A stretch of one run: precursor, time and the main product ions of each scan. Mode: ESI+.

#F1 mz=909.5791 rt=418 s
strong (>30%): 909.5787
medium (5-30%): 88.0459 145.0826 212.9593 349.1686 401.2621 428.2272 606.3533 619.7453 647.9948 655.6107 863.5593 864.5912 906.6501

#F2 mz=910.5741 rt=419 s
strong (>30%): 910.5762
medium (5-30%): 146.9795 235.9634 293.2197 520.9808 529.1057 614.9060 632.5514 817.4188 827.1237 863.5705 864.5504 864.5894 906.6035

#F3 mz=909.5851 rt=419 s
strong (>30%): 909.5804
medium (5-30%): 87.0448 89.0486 117.0931 190.9350 200.9658 234.9363 247.0987 270.0242 350.9977 358.9904 741.3633 844.3199 863.5903

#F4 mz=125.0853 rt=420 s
strong (>30%): 125.0816
medium (5-30%): 83.0563 84.0552 107.0618 112.9586

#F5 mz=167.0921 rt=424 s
strong (>30%): 124.0865
medium (5-30%): 84.9579 85.0375 85.0511 109.1060 125.0695 127.0897 143.9954 167.0961
weak (<5%): 84.0430

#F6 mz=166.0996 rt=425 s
strong (>30%): 124.0873 166.0972
medium (5-30%): 125.0735 125.0915
weak (<5%): 81.0450 84.9588 107.0610 120.0800 123.0656 139.1209 145.0042 150.0361 150.0645 164.0850

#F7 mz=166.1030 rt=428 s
strong (>30%): 124.0863
medium (5-30%): 82.9442 109.9505 125.0686 125.0860 148.0849

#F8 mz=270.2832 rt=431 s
strong (>30%): 270.2812
medium (5-30%): 97.9888 142.9479 229.2074 230.1416 231.0594
weak (<5%): 127.0737 231.1206

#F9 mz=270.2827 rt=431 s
strong (>30%): 270.2807
medium (5-30%): 124.0869 131.0831 148.0722 160.0439 184.9099 220.0185 228.0966 229.2178 231.1320 232.0457 233.0767 246.7281 247.2190

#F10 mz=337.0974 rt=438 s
strong (>30%): 157.1017 210.9884 217.1230 242.0460 254.8183 335.1161 335.3157

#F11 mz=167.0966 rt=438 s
strong (>30%): 124.0883
medium (5-30%): 84.9553 85.0398 86.0483 125.0802 125.8387 143.9929 150.0429 151.0218 167.0999
weak (<5%): 84.0462 148.0891 150.0696

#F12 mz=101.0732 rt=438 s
strong (>30%): 101.0706
medium (5-30%): 88.0240 98.0095

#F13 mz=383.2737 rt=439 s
strong (>30%): 93.0694 100.1050 153.0535 176.1141 196.1231 196.9011 226.0240 267.1130 269.1020 286.0921 291.2663 312.7658 381.1976 381.2926

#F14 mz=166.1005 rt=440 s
strong (>30%): 124.0874 166.0987
medium (5-30%): 80.9481 122.0298 125.0711 148.0874
weak (<5%): 81.0402 83.0597 89.9223 108.0661 124.0610 143.9973 151.0513

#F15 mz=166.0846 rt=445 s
strong (>30%): 124.0874
medium (5-30%): 84.9603 107.0616 122.0987 123.0564 123.0792 123.9714 125.0910 144.0013 148.0878 149.0753 150.0862

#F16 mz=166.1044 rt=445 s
strong (>30%): 124.0868
medium (5-30%): 109.0515 125.0709 125.0913 143.9982 148.0922 151.0154 154.0776

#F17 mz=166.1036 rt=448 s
strong (>30%): 124.0871
medium (5-30%): 81.0479 84.0418 84.0566 101.0721 107.0586 123.0646 124.0523 125.0693 148.0938 155.8668

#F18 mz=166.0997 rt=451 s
strong (>30%): 124.0877 166.0989
medium (5-30%): 84.0503 107.0635 125.0663
weak (<5%): 84.0244 85.0416 125.0891 148.0980 149.0892

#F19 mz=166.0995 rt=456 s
strong (>30%): 124.0873 166.0989
medium (5-30%): 125.0449 125.0817 126.0841 148.0902
weak (<5%): 147.0447 149.0695

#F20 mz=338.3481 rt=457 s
strong (>30%): 94.0725 279.2763 338.3467
medium (5-30%): 111.1175 118.0562 148.9780 169.0729 207.1032 251.1153 303.3143 304.0954 321.1358 322.3347 336.1960

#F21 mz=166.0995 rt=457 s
strong (>30%): 124.0887 166.1001
medium (5-30%): 125.0757
weak (<5%): 85.0390 104.9943 148.0895 150.1105

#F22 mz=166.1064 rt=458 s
strong (>30%): 124.0869
medium (5-30%): 81.0425 84.0435 125.0851 143.9971 146.0340 151.0099
weak (<5%): 148.0837

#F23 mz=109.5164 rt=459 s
strong (>30%): 87.0037 97.0101 106.0167

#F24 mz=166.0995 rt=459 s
strong (>30%): 124.0882 166.0988
medium (5-30%): 125.0785 148.0888
weak (<5%): 81.0444 109.0787 123.0489 124.0429 125.9794 150.0695

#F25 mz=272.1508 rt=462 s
strong (>30%): 270.2828
medium (5-30%): 97.1021 180.1441 230.1459 272.1546
weak (<5%): 136.0942 231.1415

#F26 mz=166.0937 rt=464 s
strong (>30%): 124.0873
medium (5-30%): 83.0606 121.0835 125.0848 148.0872
weak (<5%): 81.0437 85.0434 107.0602 124.0539 149.0695

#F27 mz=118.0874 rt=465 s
strong (>30%): 118.0866
medium (5-30%): 76.9316

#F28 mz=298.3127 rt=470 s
strong (>30%): 298.3158
medium (5-30%): 91.0555 95.0101 97.0828 134.0992 177.0774 179.1443 184.8897 221.1155 257.2518 263.2095 277.0620 283.1694 292.1023

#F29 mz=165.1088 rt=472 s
strong (>30%): 124.0879
weak (<5%): 125.0861

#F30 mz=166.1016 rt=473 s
strong (>30%): 124.0889 166.0999
medium (5-30%): 125.0925 148.0870
weak (<5%): 82.0248

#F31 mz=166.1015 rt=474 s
strong (>30%): 124.0876 166.0992
medium (5-30%): 84.0457 125.0895 149.0824
weak (<5%): 81.0425 85.0388 113.0693 123.0873 123.8693 124.0536 125.0631 148.0880 151.0115

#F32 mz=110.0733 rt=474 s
strong (>30%): 106.0184 110.0732
medium (5-30%): 97.0080 107.0138

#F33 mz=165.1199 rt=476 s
strong (>30%): 124.0876 148.0842
medium (5-30%): 81.0415 82.0247 83.0605 107.0420 124.0570 125.0866
weak (<5%): 131.0189 149.0835 149.0979

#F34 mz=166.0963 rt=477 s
strong (>30%): 124.0880 166.0992
medium (5-30%): 125.0924 148.0907
weak (<5%): 107.0592 107.9660 123.0927 123.8673 124.0652 125.0546 125.0752 149.0837 153.0663

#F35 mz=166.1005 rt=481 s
strong (>30%): 124.0872 166.0986
medium (5-30%): 125.0743
weak (<5%): 81.0404 82.0277 83.0593 84.0448 85.0397 113.1114 121.0631 126.0845 148.0898 150.0680 151.0169

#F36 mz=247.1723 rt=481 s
strong (>30%): 124.0888
medium (5-30%): 107.0608 125.0911 178.0102 231.0654
weak (<5%): 107.9598 124.0286 149.0313 190.0968 193.0961 203.0784 205.1109

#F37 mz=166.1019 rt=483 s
strong (>30%): 124.0873 166.0998
medium (5-30%): 107.0604 125.0737 125.0900 148.0871 150.0714
weak (<5%): 83.0646 85.0419 121.0536 121.0737 123.0910 132.0458 151.0185

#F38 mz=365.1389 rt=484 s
strong (>30%): 365.1422
medium (5-30%): 90.9762 115.0775 158.9618 184.8891 188.0547 226.9582 262.2655 296.9810 311.1622
weak (<5%): 184.8689 185.8932 254.9169 363.2214

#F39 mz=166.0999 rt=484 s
strong (>30%): 124.0877 166.1002
medium (5-30%): 125.0734 148.0886
weak (<5%): 84.0414 98.9191 107.0583 108.0437 121.0077 122.0735 140.1120 149.0755 149.0946

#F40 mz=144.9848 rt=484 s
strong (>30%): 121.9667
medium (5-30%): 85.0388 104.0448 117.9671 127.0456 131.9662 144.9870

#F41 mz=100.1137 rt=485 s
strong (>30%): 83.0856 97.0089 100.1139

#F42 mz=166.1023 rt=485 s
strong (>30%): 124.0890 166.0986
medium (5-30%): 107.0634 125.0788 150.0523
weak (<5%): 83.0600 84.9607 115.9659 121.0773 124.0672 148.0902 151.0024

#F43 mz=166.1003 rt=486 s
strong (>30%): 124.0872 166.0997
medium (5-30%): 83.0616 125.0866 148.0885
weak (<5%): 81.0455 84.0409 85.0368 107.0642 124.0609 125.8330 147.8113 150.0949 151.0147

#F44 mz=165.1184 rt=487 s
strong (>30%): 124.0873
medium (5-30%): 107.0613 125.0879 148.0889 151.0169

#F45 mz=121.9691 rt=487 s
strong (>30%): 122.0973
medium (5-30%): 121.9613 122.0208 122.3796

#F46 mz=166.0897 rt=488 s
strong (>30%): 124.0889
medium (5-30%): 123.0913 125.0864
weak (<5%): 81.0409 84.0446 96.0584 107.0420 124.0517 125.0700 126.1168 127.9370 148.0830 150.0632 151.0081

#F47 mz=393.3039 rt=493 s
strong (>30%): 149.0255 393.3031
medium (5-30%): 89.0597 120.9857 167.0400 190.1367 191.0379 195.1261 255.1814 257.9954 322.0778 333.8396 391.2736 391.3299

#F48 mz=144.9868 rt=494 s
strong (>30%): 121.9670
medium (5-30%): 85.0419 87.0191 104.0479 123.9652 131.9612 144.9853
weak (<5%): 131.0635

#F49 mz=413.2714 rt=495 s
strong (>30%): 413.2719
medium (5-30%): 107.9682 109.0617 135.0479 158.9639 177.1171 238.1278 255.1302 268.1454 297.0628 301.1541 324.8863 375.8299 411.3572

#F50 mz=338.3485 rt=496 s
strong (>30%): 95.0833 125.0188 125.0947 127.1505 151.1544 169.0316 199.0310 240.2384 321.2753 321.3219
medium (5-30%): 144.0568 184.1748 202.8745 216.1268

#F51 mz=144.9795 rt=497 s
strong (>30%): 121.9673
medium (5-30%): 80.9412 87.0209 123.9651 131.9622
weak (<5%): 85.0357

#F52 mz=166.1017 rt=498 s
strong (>30%): 124.0868 166.0983
medium (5-30%): 83.0609 125.0895
weak (<5%): 84.0638 148.0910 149.0752 149.0935 150.0756 151.0093

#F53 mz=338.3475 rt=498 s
strong (>30%): 338.3466
medium (5-30%): 83.0847 100.0762 109.0948 125.1368 132.9968 137.1353 151.1503 181.1622 214.0966 219.2108 295.1270 302.8037 321.3206

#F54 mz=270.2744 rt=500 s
strong (>30%): 83.0873 85.1024 97.1033 100.1110 121.0859 124.0827 148.0890 151.9935 197.1086 211.0603 230.1182 230.1494 234.0804 240.0953

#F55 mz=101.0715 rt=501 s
strong (>30%): 101.0711
medium (5-30%): 100.1151

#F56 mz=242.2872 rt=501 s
strong (>30%): 242.2882
medium (5-30%): 168.1367 172.9804 184.8944 202.0604
weak (<5%): 162.1153 193.9496

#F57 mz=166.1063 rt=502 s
strong (>30%): 124.0882
medium (5-30%): 81.0433 125.0713 148.0895
weak (<5%): 81.0712 85.0372 108.0680 108.9769 121.0612 124.0242 125.0888 150.0742 151.0079

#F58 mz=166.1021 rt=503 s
strong (>30%): 124.0890 166.1000
medium (5-30%): 84.0449 125.0848
weak (<5%): 83.0614 97.0767 148.0882 149.0769 150.0685 150.0899 162.0074

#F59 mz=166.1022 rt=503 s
strong (>30%): 124.0890 166.1010
weak (<5%): 81.0464 82.0636 83.0598 85.0536 109.0776 125.0720 125.0921 126.0620 138.1010 148.0921 149.0842 164.0146

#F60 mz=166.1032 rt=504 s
strong (>30%): 124.0885 166.1004
medium (5-30%): 83.0598 125.0743 148.0908
weak (<5%): 81.0442 85.0417 107.0600 126.0729 149.0781 149.1002 154.0359

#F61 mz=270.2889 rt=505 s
strong (>30%): 270.2865
medium (5-30%): 97.0975 101.0699 142.9032 148.0886 151.0129 152.0101 163.1495 170.0769 172.0881 189.1212 252.2393
weak (<5%): 200.8568 254.1452

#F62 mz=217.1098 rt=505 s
strong (>30%): 90.9769 217.1080
medium (5-30%): 80.9466 82.9396 134.0737 175.1061 188.1186 190.0947

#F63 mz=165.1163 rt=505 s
strong (>30%): 124.0888 148.0872 165.1152
medium (5-30%): 84.0433 85.0248 107.0467 107.0646 119.9780 123.0839 124.0598 125.0778 135.0941 149.0795

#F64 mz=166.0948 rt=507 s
strong (>30%): 124.0891
medium (5-30%): 125.0923 148.0925
weak (<5%): 81.0444 84.0420 108.0480 110.0624 121.0616 123.0915 125.0692 149.0843 150.0434 150.0624

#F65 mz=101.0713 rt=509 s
strong (>30%): 101.0722
medium (5-30%): 83.0859

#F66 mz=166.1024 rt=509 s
strong (>30%): 124.0896 166.1000
medium (5-30%): 84.0469 107.0629 125.0889 148.0901
weak (<5%): 81.0423 97.0774 122.0767 125.1249 130.0125 149.0968 150.0667 151.0985

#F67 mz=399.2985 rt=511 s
strong (>30%): 91.0715 117.9575 137.1380 162.1046 184.8923 185.8808 226.9473 231.0849 300.0736 305.1977 338.1251 356.8108 397.1891 397.2888

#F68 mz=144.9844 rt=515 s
strong (>30%): 121.9662
medium (5-30%): 104.0443 123.9621 131.9607
weak (<5%): 85.0370 86.0584 87.0183 123.9904 129.0344

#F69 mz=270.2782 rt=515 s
strong (>30%): 270.2799
medium (5-30%): 132.9835 148.0831 156.9449 187.1530 230.1381 253.1313
weak (<5%): 111.0428 134.9823 151.0107 224.0696 225.0323 231.1133

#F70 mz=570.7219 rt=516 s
strong (>30%): 570.7217
medium (5-30%): 77.0645 80.9477 81.0298 157.1109 157.1286 186.1284 242.8544 244.1756 331.2356 335.2505 340.2448 519.3019 568.5705

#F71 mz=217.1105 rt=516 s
strong (>30%): 80.9467 82.9307 90.9732 109.0838 134.0723 175.0919 180.1079 186.0918 200.1254

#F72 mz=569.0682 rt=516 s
strong (>30%): 81.0303 117.1008 190.0175 213.9216 248.1619 248.9432 284.8216 302.2125 313.1966 447.2988 458.3016 487.3194 504.9189 566.5710

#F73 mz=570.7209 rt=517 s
strong (>30%): 568.5643 570.7206
medium (5-30%): 81.0303 99.0826 117.0944 184.8892 186.1230 215.1383 244.1773 258.1506 273.1940 312.3316 567.2946 568.4095

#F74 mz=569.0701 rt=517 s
strong (>30%): 81.0308 184.8854 186.1201 226.9580 247.8308 273.1865 352.8070 409.2700
medium (5-30%): 83.0603 169.0362 302.2055 363.8944 502.2115 566.6204

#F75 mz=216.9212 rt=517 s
strong (>30%): 80.9468 82.9422 90.9754 104.9889 130.0565 149.0905 159.0882 164.0812

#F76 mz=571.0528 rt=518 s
strong (>30%): 571.0559
medium (5-30%): 81.0234 109.0684 117.0916 164.0103 175.1296 186.1221 246.0038 273.1873 306.1952 337.1123 410.2679 563.3824 568.5876

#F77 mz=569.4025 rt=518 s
strong (>30%): 117.0930 191.0067 233.1779 244.1669 247.8269 283.2654 284.8209 302.1917 316.0569 369.0001 378.8373 524.0652 525.8582 567.3604

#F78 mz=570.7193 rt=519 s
strong (>30%): 570.7197
medium (5-30%): 81.0287 87.0439 117.0933 186.1236 215.1495 244.1668 568.5684
weak (<5%): 99.0855 175.1359 331.2191 445.3497 552.1464 568.4050

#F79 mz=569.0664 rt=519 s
strong (>30%): 81.0331 184.8931 186.1244 215.1445 233.1775 244.1643
medium (5-30%): 175.1312 226.9541 311.3131 347.7892 487.3246 529.9348 555.7337 563.3781

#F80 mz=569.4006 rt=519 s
strong (>30%): 81.0303 87.0441 117.0908 175.1375 186.1229 215.1433 233.1771 247.8365 267.1782 273.1852 291.2165 300.2917 371.2344 380.2457

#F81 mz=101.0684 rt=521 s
strong (>30%): 101.0702
weak (<5%): 83.0863

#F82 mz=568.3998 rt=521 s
strong (>30%): 81.0278 90.9733 117.0899 186.1254 203.1234 226.9490 244.1736 273.1884 282.2812 284.8156 325.2227 565.3880 565.5635 566.5294

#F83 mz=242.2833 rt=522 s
strong (>30%): 242.2868
medium (5-30%): 76.9932 162.1036 173.9913 175.9822 184.8918 185.8906 197.9883 223.1704
weak (<5%): 90.9768

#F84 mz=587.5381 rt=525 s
strong (>30%): 587.5437
medium (5-30%): 157.1222 175.1330 184.8904 186.1282 255.9987 256.9611 257.9488 263.0875 331.1914 352.8844 421.1932 494.8873 517.3048

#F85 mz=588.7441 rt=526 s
strong (>30%): 177.1195 184.8859 186.1194 273.1899 320.8696 346.7975 389.2470 585.4930
medium (5-30%): 80.9468 99.0764 147.0161 302.1965 494.9005 574.9001

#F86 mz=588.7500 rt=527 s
strong (>30%): 81.0307 117.0886 175.1321 186.1263 244.1680 273.1902 313.1975 472.7313 545.3570
medium (5-30%): 158.9784 195.9708 215.1399 346.7891 389.2811

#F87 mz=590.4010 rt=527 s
strong (>30%): 587.5483 588.5507 590.4018
medium (5-30%): 117.0901 184.8915 215.1420 244.1653 467.3102 588.3817
weak (<5%): 267.1812 273.1862 284.8161 429.2706 576.5571

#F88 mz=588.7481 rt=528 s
strong (>30%): 81.0294 99.0791 117.0880 175.1344 186.1224 226.9529 234.1796 313.2026 331.2388 387.2288 440.7208 458.2999 494.9048 561.3546

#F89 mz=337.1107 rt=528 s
strong (>30%): 169.0334 189.0697 260.8568 335.1465 335.2222
medium (5-30%): 127.1495 135.0026 198.9950 250.0850 253.8544 269.0015 279.1190 309.1261 320.0428

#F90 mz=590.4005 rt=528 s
strong (>30%): 587.5474 588.5549 590.4016
medium (5-30%): 81.0307 117.0906 157.1033 175.1328 184.8881 186.1236 215.1441 273.1865 587.4972 588.3830 588.8920

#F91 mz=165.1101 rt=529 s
strong (>30%): 124.0869 165.1102
medium (5-30%): 107.0580 148.0880
weak (<5%): 108.9484 120.0814 121.0711 123.0868 125.0704 126.0791 149.1208

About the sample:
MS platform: impact
Method: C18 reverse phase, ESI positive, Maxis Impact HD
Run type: blank
Title: Malawi Legume Study
